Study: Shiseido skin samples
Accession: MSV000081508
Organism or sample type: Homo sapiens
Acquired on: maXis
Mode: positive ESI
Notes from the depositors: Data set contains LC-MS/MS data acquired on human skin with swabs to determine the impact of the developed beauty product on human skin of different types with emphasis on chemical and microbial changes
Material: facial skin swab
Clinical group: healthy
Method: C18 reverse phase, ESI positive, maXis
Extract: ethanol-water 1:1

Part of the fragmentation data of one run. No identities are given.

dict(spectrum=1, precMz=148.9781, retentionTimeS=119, peakList=[(84.969,9999),(102.983,7948),(130.968,5410)])

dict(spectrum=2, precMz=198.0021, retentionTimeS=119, peakList=[(109.099,1943),(128.950,1723),(154.121,2759),(171.044,2634),(172.967,2602),(174.985,9999),(176.895,1787),(178.971,3823),(198.002,3762)])

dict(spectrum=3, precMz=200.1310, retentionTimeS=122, peakList=[(95.087,846),(112.115,938),(151.939,537),(154.123,9999),(155.132,1692),(169.991,716),(173.129,526),(175.969,558),(177.041,450),(179.065,548),(182.118,510),(186.126,629),(194.987,493),(200.128,6757)])

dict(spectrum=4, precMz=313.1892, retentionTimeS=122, peakList=[(89.060,3575),(101.064,4005),(133.084,5528),(135.092,3243),(157.084,3046),(163.099,3442),(197.130,3177),(207.123,3046),(242.919,3609),(258.897,4403),(260.908,3376),(267.883,3707),(276.911,5759),(294.919,9999)])

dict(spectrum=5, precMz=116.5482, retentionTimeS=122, peakList=[(97.994,8070),(99.081,7367),(105.036,9999)])

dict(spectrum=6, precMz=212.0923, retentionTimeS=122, peakList=[(125.986,2099),(154.124,906),(163.939,1005),(164.923,1149),(169.060,1116),(170.965,784),(172.979,1470),(176.984,1138),(188.971,983),(193.985,895),(194.902,740),(201.968,1149),(203.993,1568),(212.089,9999)])

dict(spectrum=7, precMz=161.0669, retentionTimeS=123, peakList=[(84.960,323),(100.991,149),(102.968,171),(113.040,151),(117.039,313),(120.980,144),(125.984,469),(126.044,338),(138.999,121),(139.052,1226),(143.998,980),(145.016,186),(148.056,460),(161.066,9999)])

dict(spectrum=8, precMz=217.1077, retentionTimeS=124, peakList=[(84.960,424),(116.004,384),(154.122,131),(157.081,1382),(180.037,320),(186.131,546),(194.057,230),(198.987,302),(200.001,542),(200.115,320),(200.136,339),(200.911,312),(201.039,361),(217.105,9999)])

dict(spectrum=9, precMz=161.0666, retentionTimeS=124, peakList=[(84.961,134),(117.041,98),(125.987,295),(126.044,539),(128.044,94),(128.985,91),(132.970,111),(139.053,1339),(143.995,536),(145.022,209),(148.056,110),(153.017,106),(155.017,86),(161.066,9999)])

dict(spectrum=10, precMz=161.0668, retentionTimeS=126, peakList=[(84.970,88),(100.992,74),(102.967,86),(125.988,297),(126.043,426),(137.011,238),(138.992,279),(139.052,1705),(140.055,321),(142.966,98),(143.999,467),(145.014,103),(148.057,851),(161.064,9999)])

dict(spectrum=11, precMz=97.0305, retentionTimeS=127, peakList=[(77.997,6099),(78.997,9999)])

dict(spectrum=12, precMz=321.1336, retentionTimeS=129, peakList=[(116.075,1637),(186.914,1974),(206.923,2151),(223.151,1749),(233.076,1798),(241.106,1765),(257.887,1701),(281.049,2263),(285.148,2632),(290.901,1621),(291.915,1910),(293.901,2198),(319.133,4414),(321.132,9999)])

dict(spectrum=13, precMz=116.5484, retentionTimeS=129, peakList=[(88.030,8446),(97.988,1081),(105.039,9999),(109.002,8783),(114.043,6689)])

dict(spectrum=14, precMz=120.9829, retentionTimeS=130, peakList=[(84.960,9999),(84.992,289),(97.012,458),(102.971,5336),(120.982,5273)])

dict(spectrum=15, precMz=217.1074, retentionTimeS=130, peakList=[(151.036,237),(156.967,313),(157.085,1021),(157.140,191),(158.086,319),(173.081,194),(174.968,1077),(175.980,263),(191.022,313),(197.009,306),(199.093,267),(200.940,379),(207.069,333),(217.105,9999)])

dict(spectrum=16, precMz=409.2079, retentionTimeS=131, peakList=[(208.936,549),(232.932,555),(249.873,632),(287.689,582),(335.181,659),(347.170,1461),(356.831,560),(358.987,670),(359.885,626),(370.879,643),(388.897,961),(390.882,763),(407.234,604),(409.205,9999)])

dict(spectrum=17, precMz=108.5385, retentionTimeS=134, peakList=[(89.947,2014),(89.961,2456),(95.028,4675),(97.512,2184),(98.381,2868),(98.511,9999),(99.387,2558),(99.531,3618)])

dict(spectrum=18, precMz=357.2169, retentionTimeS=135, peakList=[(107.075,6608),(133.085,9999),(226.981,4312),(231.948,5228),(251.150,5000),(253.916,5228),(289.892,5644),(295.009,3715),(300.808,6284),(308.059,3761),(311.222,4038),(324.110,3992),(325.885,5964),(336.877,4634)])

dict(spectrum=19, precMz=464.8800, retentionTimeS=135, peakList=[(314.849,2837),(320.881,2049),(329.875,1869),(332.858,5556),(368.882,4558),(374.828,1853),(375.828,4033),(376.812,2213),(392.833,3525),(418.135,1968),(428.849,7148),(429.865,1836),(446.861,9999),(464.880,5165)])

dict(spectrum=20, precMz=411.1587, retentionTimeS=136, peakList=[(136.085,214),(189.045,331),(207.054,668),(233.070,976),(251.082,1155),(252.081,245),(259.089,357),(277.099,854),(321.123,1140),(322.125,465),(365.148,9999),(366.152,1826),(367.153,307),(388.902,233)])

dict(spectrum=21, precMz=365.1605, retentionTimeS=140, peakList=[(117.095,1454),(169.131,1512),(178.083,1688),(213.162,1410),(243.861,1763),(280.932,1527),(286.907,1410),(315.658,1821),(317.008,1424),(324.033,1968),(335.050,1410),(360.844,1424),(363.161,9999),(365.157,4301)])

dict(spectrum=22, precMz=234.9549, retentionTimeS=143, peakList=[(151.027,572),(164.924,597),(171.034,605),(177.009,548),(183.031,768),(191.062,401),(198.927,1749),(199.927,638),(207.050,859),(209.069,965),(210.947,1202),(216.943,956),(219.052,1472),(234.952,9999)])

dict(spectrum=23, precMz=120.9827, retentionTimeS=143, peakList=[(84.960,9999),(84.994,215),(102.972,3681),(103.981,663),(120.980,3042)])

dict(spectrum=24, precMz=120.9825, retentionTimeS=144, peakList=[(84.960,9999),(102.013,303),(102.970,4130),(120.981,3855)])

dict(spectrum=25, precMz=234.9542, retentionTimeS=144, peakList=[(173.022,973),(184.938,1056),(189.029,983),(196.060,941),(198.927,3283),(207.052,1548),(209.071,1255),(211.960,1109),(219.054,1495),(219.955,900),(219.994,1014),(225.062,962),(231.080,983),(234.951,9999)])

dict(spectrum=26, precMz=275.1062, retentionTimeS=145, peakList=[(130.065,1576),(131.076,1193),(155.112,1116),(159.092,5878),(160.093,1916),(184.075,5317),(202.088,9999),(203.090,1618),(216.944,1874),(230.927,1261),(234.953,1916),(252.961,1167),(273.165,2002),(275.103,7919)])

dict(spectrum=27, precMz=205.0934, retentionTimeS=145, peakList=[(86.023,78),(139.053,214),(145.015,132),(148.054,120),(161.066,1317),(162.068,101),(163.025,156),(174.075,97),(181.041,162),(183.078,2026),(184.082,92),(188.978,88),(189.044,263),(205.092,9999)])

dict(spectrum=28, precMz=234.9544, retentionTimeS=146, peakList=[(146.073,1377),(161.008,1256),(165.042,1189),(185.015,1631),(188.020,1189),(189.044,1698),(191.035,1136),(207.043,1631),(211.150,1457),(216.939,2473),(219.050,2954),(221.959,1404),(231.089,1444),(234.953,9999)])

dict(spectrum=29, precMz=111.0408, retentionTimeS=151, peakList=[(81.518,3098),(88.025,4072),(90.526,6533),(91.029,4343),(98.512,4614),(99.534,9999),(103.776,539),(108.516,3398),(108.538,7275),(108.770,2457)])

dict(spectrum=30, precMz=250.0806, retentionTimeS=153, peakList=[(97.031,751),(107.050,2356),(110.015,720),(158.998,1648),(177.009,1361),(184.056,2607),(193.031,751),(193.064,2319),(201.008,1434),(214.920,848),(218.238,708),(234.947,928),(237.025,909),(250.078,9999)])

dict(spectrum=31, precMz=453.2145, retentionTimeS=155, peakList=[(166.103,227),(280.942,310),(282.073,256),(290.899,240),(291.859,339),(307.143,230),(393.118,252),(393.214,261),(393.263,232),(414.243,298),(433.247,237),(451.216,2480),(451.284,382),(453.212,9999)])

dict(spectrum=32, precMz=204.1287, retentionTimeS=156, peakList=[(86.096,895),(96.994,895),(113.061,1075),(114.094,1443),(120.081,2578),(132.103,1294),(158.118,9999),(162.990,985),(173.064,1015),(184.971,5312),(185.975,1462),(186.113,2695),(201.968,925),(204.125,4506)])

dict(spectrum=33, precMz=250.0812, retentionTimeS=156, peakList=[(155.928,742),(171.047,765),(176.899,621),(191.104,9999),(193.058,787),(194.915,856),(201.888,605),(224.088,810),(228.977,803),(230.934,976),(231.925,893),(232.944,1922),(239.935,1173),(240.975,712)])

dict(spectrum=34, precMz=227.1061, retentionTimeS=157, peakList=[(146.922,3805),(151.106,2105),(153.158,809),(158.088,4572),(158.959,3401),(166.929,3238),(182.959,526),(185.966,2146),(188.972,2834),(209.074,2510),(227.104,9999)])

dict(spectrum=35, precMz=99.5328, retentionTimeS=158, peakList=[(80.992,2336),(87.999,2793),(88.023,9999),(88.104,798),(97.025,3759)])

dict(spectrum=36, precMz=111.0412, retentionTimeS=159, peakList=[(87.003,1171),(88.023,1433),(88.090,688),(90.525,9999),(97.527,2163),(98.513,1335),(99.530,7314),(108.537,2727)])

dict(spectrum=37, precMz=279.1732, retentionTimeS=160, peakList=[(132.106,5000),(163.033,4028),(185.905,5183),(202.951,5834),(203.917,8981),(219.053,9999),(221.926,4121),(236.925,4305),(242.914,4121),(243.179,4769),(244.116,5325),(261.921,5183),(262.994,4167),(269.917,4074)])

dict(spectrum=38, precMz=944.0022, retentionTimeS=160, peakList=[(175.122,886),(177.099,1046),(177.230,992),(203.034,747),(238.965,832),(314.138,1302),(345.170,800),(353.196,875),(531.695,928),(690.702,961),(765.170,1025),(830.338,843),(942.468,1014),(943.989,9999)])

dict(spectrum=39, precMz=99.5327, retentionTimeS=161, peakList=[(80.993,3969),(88.025,9999),(96.965,1595),(97.005,5873)])

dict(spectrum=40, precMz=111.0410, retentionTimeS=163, peakList=[(79.018,9999),(88.021,4907),(89.024,9442),(97.029,9628),(99.984,2221)])

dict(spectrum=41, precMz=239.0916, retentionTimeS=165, peakList=[(120.081,1020),(157.086,765),(166.089,847),(192.014,674),(192.100,1546),(193.109,617),(194.908,789),(220.097,658),(220.942,707),(221.028,1127),(221.927,839),(230.044,904),(237.052,707),(239.090,9999)])

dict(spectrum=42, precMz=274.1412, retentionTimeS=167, peakList=[(125.077,977),(154.072,1019),(193.079,1413),(196.913,956),(219.082,1715),(236.948,1507),(237.067,904),(252.962,1112),(254.963,1351),(258.057,977),(263.044,1278),(263.104,2235),(270.911,977),(274.139,9999)])

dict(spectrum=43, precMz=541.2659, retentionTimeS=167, peakList=[(293.857,279),(368.454,272),(406.989,324),(410.154,336),(446.855,293),(469.983,300),(471.209,293),(484.782,300),(492.192,309),(497.922,272),(511.624,343),(518.721,259),(539.266,867),(541.264,9999)])

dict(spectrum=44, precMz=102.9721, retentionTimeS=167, peakList=[(79.020,2210),(81.017,2364),(84.960,9999),(84.977,1377),(88.024,1276),(88.084,272),(97.030,5815),(98.033,2142),(102.975,1258)])

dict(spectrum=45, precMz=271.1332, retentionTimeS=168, peakList=[(95.085,309),(157.085,489),(196.088,347),(202.105,315),(216.938,551),(218.097,332),(227.048,312),(229.102,347),(233.065,364),(234.952,2717),(235.959,460),(249.117,1961),(252.963,1055),(271.131,9999)])

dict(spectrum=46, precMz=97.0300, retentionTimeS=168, peakList=[(78.997,9999)])

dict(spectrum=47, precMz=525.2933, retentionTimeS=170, peakList=[(102.052,1896),(219.190,1659),(244.089,2207),(262.894,2207),(274.891,2163),(320.400,1719),(385.675,1896),(410.839,1822),(482.204,1570),(506.864,1540),(508.294,1600),(509.262,1540),(522.248,1763),(525.290,9999)])

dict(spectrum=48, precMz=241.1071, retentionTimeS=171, peakList=[(166.935,5056),(175.080,6419),(185.896,5341),(193.906,4545),(195.125,4376),(200.946,6363),(202.947,5908),(212.920,5056),(221.926,6930),(230.928,9999)])

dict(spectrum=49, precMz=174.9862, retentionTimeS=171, peakList=[(125.977,321),(131.065,343),(133.976,372),(137.954,296),(138.967,1026),(139.003,314),(143.078,164),(153.015,267),(154.956,424),(156.966,905),(156.996,504),(157.949,354),(173.080,332),(174.984,9999)])

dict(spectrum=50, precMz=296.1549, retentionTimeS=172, peakList=[(133.086,370),(159.062,455),(187.027,366),(200.090,488),(202.108,366),(219.076,609),(233.073,662),(237.005,414),(241.887,439),(259.176,414),(272.144,394),(277.066,382),(294.158,857),(296.152,9999)])

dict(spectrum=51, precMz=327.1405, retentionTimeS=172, peakList=[(87.049,1062),(160.052,1379),(181.049,2961),(233.072,2820),(244.852,1246),(251.086,1420),(277.102,1379),(304.135,9999),(305.160,1307),(307.898,1175),(309.105,1481),(318.098,1328),(321.114,1583),(327.136,1185)])

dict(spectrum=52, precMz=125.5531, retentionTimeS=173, peakList=[(84.960,9999),(89.963,4916),(105.039,1500),(106.962,7000),(109.100,4167),(114.045,9501),(115.006,7415),(123.051,6668)])

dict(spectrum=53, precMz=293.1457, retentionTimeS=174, peakList=[(120.084,1620),(151.039,1355),(157.082,9999),(171.002,1396),(175.050,1424),(220.979,1438),(235.110,1368),(250.941,1368),(251.918,1396),(268.915,1578),(268.989,1383),(271.130,1676),(274.915,1340),(293.146,3938)])

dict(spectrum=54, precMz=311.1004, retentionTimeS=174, peakList=[(130.069,7279),(167.074,5595),(169.035,6193),(175.081,5490),(242.906,6465),(243.067,7551),(245.880,6033),(252.872,6465),(258.901,8204),(276.912,9999),(290.129,7224),(291.741,8476),(294.904,5977),(300.898,5163)])

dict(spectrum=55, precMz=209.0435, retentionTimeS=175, peakList=[(135.943,288),(156.974,222),(162.062,421),(184.972,745),(186.028,467),(186.937,316),(189.972,421),(191.014,230),(200.027,5722),(200.981,370),(201.027,4240),(202.033,1391),(202.987,273),(209.041,9999)])

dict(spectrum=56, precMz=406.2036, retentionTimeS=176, peakList=[(84.046,5815),(122.083,5979),(136.081,5760),(202.105,5652),(232.936,5545),(266.094,6413),(305.160,9999),(321.150,7173),(379.702,7010),(386.889,6631),(388.894,7662),(389.861,6249),(390.902,5923),(403.847,5652)])

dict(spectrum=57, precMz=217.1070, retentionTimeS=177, peakList=[(131.002,201),(141.072,244),(159.094,306),(165.044,251),(180.947,251),(182.911,235),(189.049,334),(191.074,229),(196.085,226),(198.959,542),(201.089,130),(217.106,9999)])

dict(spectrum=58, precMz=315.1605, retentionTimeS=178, peakList=[(165.156,879),(183.079,935),(205.100,760),(233.068,2946),(239.878,903),(249.117,951),(260.899,959),(269.875,911),(271.131,816),(287.154,776),(293.140,2448),(293.914,752),(299.904,1157),(315.158,9999)])

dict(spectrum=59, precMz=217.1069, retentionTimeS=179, peakList=[(157.085,630),(157.107,224),(174.063,304),(182.982,315),(189.045,604),(198.963,239),(199.070,217),(199.100,304),(199.997,205),(203.950,296),(207.053,410),(217.105,9999)])

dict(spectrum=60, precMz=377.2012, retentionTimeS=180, peakList=[(120.080,5414),(132.102,4416),(211.153,5458),(219.151,4917),(243.092,5292),(245.135,7831),(247.143,9999),(261.157,5541),(263.141,8500),(273.861,4375),(279.172,9081),(319.871,4541),(320.380,5043),(359.890,4751)])
